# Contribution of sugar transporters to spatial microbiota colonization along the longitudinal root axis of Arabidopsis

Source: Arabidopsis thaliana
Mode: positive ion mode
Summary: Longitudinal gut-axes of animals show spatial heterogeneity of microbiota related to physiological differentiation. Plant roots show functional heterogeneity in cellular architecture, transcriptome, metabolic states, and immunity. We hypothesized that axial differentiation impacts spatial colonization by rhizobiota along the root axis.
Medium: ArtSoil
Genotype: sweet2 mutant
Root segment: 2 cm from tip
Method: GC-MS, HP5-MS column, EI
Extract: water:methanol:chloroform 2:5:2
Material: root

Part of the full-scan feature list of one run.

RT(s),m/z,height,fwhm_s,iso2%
857,83.0,2.2e3,4,-
857,422.1,2.0e3,2,22
857,347.1,2.0e3,2,-
857,90.0,1.9e3,3,-
857,186.0,1.9e3,2,-
857,302.0,1.6e3,2,-
858,357.1,1.6e3,1,-
859,160.0,1.6e3,4,-
859,275.1,2.6e3,2,-
860,211.0,4.8e3,2,-
860,227.0,2.0e3,2,-
862,279.1,3.8e3,2,-
862,192.0,1.7e3,2,-
862,264.1,1.2e4,2,10
863,221.1,9.6e3,2,-
863,295.1,4.8e3,2,16
863,222.0,2.8e3,2,-
863,159.0,1.9e3,2,-
863,281.0,4.8e3,2,16
863,243.1,3.0e3,2,-
863,369.1,1.8e3,2,-
864,335.1,5.3e3,2,20
864,242.0,3.3e3,2,-
864,271.1,2.2e3,2,-
864,270.0,1.8e3,3,-
864,307.1,1.6e3,2,-
865,255.0,2.0e3,2,-
865,345.1,3.8e3,3,-
866,389.0,2.5e3,2,30
866,311.0,2.1e3,2,-
866,156.0,1.4e4,2,-
866,343.0,5.5e3,2,-
866,253.0,4.2e3,2,-
866,249.0,4.0e3,2,-
866,195.0,1.9e3,2,-
866,187.0,1.8e3,3,-
866,344.1,2.6e3,2,-
866,129.0,1.2e4,2,-
866,213.1,1.0e4,2,-
866,227.0,2.4e3,2,-
